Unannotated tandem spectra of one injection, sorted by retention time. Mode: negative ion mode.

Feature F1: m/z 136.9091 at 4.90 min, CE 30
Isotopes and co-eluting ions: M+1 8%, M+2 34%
108.0209(0.11)
93.0335(0.12)
92.9189(1.00)
87.9243(0.06)
73.1065(0.02)

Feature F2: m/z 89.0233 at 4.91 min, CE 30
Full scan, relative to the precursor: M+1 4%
89.0233(1.00)
84.4803(0.03)
79.1172(0.02)
76.2795(0.03)
55.9943(0.02)
50.5349(0.02)

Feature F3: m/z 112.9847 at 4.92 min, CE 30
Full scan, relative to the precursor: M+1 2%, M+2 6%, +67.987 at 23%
112.9845(0.03)
68.9945(1.00)

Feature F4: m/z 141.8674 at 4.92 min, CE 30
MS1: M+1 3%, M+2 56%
141.8673(1.00)
123.9011(0.40)
67.9405(0.04)
61.9914(0.04)

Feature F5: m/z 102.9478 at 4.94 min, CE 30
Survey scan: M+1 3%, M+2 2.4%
87.9241(1.00)
80.8707(0.09)
75.9564(0.09)

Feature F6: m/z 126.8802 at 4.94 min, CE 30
126.8804(1.00)
115.0771(0.05)
107.9235(0.05)
79.2340(0.04)
78.6937(0.04)
71.5784(0.05)
61.6327(0.04)

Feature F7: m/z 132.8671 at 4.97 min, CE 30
132.8671(1.00)
112.9843(0.02)
91.9992(0.01)
68.9944(0.06)
61.9869(0.02)

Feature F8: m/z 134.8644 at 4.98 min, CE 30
134.8646(1.00)
118.9157(0.01)
118.0068(0.01)
91.9221(0.02)
90.9969(0.07)
57.9829(0.01)

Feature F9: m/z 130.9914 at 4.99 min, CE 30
102.9877(0.06)
61.9871(1.00)

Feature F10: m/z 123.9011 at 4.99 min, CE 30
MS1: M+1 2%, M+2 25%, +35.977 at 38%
123.9015(0.24)
105.9351(0.14)
89.0833(0.10)
87.9242(1.00)
78.9968(0.11)
62.9120(0.08)
53.9788(0.07)

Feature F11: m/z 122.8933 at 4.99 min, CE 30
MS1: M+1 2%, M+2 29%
122.8937(1.00)
119.0798(0.08)
95.0127(0.10)
94.9918(0.18)
93.9126(0.07)
87.9241(0.13)
86.0474(0.09)
78.9970(0.53)
64.8882(0.08)
61.9870(0.07)

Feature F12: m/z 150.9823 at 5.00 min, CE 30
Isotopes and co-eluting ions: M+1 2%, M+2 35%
150.9824(0.08)
136.0159(0.13)
122.9510(0.05)
106.9921(1.00)
106.9562(0.02)
104.9271(0.02)
94.9918(0.05)
63.0020(0.44)

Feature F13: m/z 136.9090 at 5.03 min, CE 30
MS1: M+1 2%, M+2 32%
108.0208(0.11)
93.0334(0.14)
92.9189(1.00)
87.9239(0.03)

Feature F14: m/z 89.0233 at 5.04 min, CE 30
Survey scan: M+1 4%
89.0233(1.00)
62.1641(0.02)

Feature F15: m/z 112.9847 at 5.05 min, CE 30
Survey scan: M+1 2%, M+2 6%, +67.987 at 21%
112.9851(0.03)
68.9946(1.00)

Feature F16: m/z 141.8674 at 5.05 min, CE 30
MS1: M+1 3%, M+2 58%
141.8675(1.00)
123.9008(0.39)
104.0318(0.05)

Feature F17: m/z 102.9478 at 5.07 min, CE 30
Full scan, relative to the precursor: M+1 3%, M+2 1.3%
87.9243(1.00)
64.9583(0.10)
59.0127(0.14)

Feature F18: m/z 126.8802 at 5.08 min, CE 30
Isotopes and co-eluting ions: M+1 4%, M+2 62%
126.8802(1.00)
110.0356(0.07)

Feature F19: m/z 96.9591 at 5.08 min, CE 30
96.9591(1.00)
79.9562(0.06)
78.9579(0.42)

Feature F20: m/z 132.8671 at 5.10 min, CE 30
132.8671(1.00)
115.0026(0.03)
112.9847(0.02)
68.9946(0.11)
67.9091(0.01)
62.8903(0.01)
61.9868(0.02)

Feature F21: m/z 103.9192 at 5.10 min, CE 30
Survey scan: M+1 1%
103.9193(1.00)
87.9242(0.12)
64.0598(0.02)
61.9871(0.04)

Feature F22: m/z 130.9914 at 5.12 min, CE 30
102.9880(0.06)
61.9871(1.00)

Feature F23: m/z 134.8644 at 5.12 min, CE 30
134.8647(1.00)
110.1504(0.01)
90.9974(0.05)
90.9235(0.02)
85.0298(0.01)

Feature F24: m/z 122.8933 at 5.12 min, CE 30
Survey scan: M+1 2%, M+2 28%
122.8934(1.00)
93.0340(0.11)
87.9243(0.24)
78.9969(0.53)

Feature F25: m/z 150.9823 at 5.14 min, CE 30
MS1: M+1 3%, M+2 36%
150.9824(0.06)
136.0159(0.13)
122.9510(0.05)
106.9921(1.00)
104.9270(0.02)
94.9919(0.05)
63.0020(0.44)
61.9871(0.04)

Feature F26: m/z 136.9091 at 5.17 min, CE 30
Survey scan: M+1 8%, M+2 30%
108.0207(0.06)
93.0336(0.15)
92.9190(1.00)
84.8788(0.02)

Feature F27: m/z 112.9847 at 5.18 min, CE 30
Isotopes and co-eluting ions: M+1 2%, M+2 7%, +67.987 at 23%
112.9849(0.03)
68.9946(1.00)

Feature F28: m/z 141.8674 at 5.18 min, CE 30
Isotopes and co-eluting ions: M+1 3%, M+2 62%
141.8675(1.00)
123.9013(0.31)
103.7901(0.03)
74.2780(0.03)
72.3787(0.03)
51.1563(0.03)

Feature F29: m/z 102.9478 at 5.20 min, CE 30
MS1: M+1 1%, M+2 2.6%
87.9242(1.00)
67.0538(0.09)
59.0126(0.12)

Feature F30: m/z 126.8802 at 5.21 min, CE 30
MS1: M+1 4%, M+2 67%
126.8802(1.00)
82.0792(0.05)
66.0263(0.04)

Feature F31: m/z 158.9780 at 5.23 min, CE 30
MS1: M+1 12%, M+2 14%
141.8676(0.23)
131.9838(0.07)
130.9829(1.00)
114.9879(0.22)
103.9886(0.06)
102.9878(0.54)
86.9927(0.33)
70.9977(0.20)
61.9871(0.07)

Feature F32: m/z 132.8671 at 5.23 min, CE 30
132.8671(1.00)
112.9844(0.02)
94.9007(0.01)
71.0126(0.02)
68.9945(0.10)

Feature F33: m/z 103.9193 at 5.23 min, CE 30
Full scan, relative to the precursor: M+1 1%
103.9193(1.00)
90.9250(0.02)
87.9240(0.06)
61.9872(0.04)

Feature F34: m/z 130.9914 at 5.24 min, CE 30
61.9872(1.00)

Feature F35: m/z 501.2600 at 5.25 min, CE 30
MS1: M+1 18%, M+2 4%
199.1711(0.04)
61.9872(1.00)

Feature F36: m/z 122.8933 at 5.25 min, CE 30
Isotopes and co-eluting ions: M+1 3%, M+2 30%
122.8934(1.00)
92.9382(0.11)
87.9244(0.14)
78.9968(0.19)

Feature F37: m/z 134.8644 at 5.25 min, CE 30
134.8647(1.00)
128.0842(0.01)
113.1127(0.01)
91.9221(0.02)
90.9970(0.03)
90.9239(0.02)
75.9258(0.01)
72.9638(0.01)

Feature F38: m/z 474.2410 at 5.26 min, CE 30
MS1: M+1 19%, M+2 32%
424.2479(0.10)
199.1703(1.00)
165.1050(0.03)

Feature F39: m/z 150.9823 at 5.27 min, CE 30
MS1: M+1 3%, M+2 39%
150.9824(0.06)
136.0159(0.17)
122.9513(0.05)
106.9921(1.00)
104.9270(0.03)
103.9193(0.05)
94.9920(0.07)
63.0020(0.44)
61.9871(0.05)

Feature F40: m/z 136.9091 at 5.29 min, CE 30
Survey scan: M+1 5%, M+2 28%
108.0204(0.06)
93.0336(0.17)
92.9189(1.00)
87.9241(0.03)

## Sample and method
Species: Homo sapiens
MS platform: Thermo Q Exactive Orbitrap
Material: cultured cells
Time: 24 h
Treatment: normoxia (control)
Strain: 5637 bladder cancer cell line
Method: negative mode, reversed phase
This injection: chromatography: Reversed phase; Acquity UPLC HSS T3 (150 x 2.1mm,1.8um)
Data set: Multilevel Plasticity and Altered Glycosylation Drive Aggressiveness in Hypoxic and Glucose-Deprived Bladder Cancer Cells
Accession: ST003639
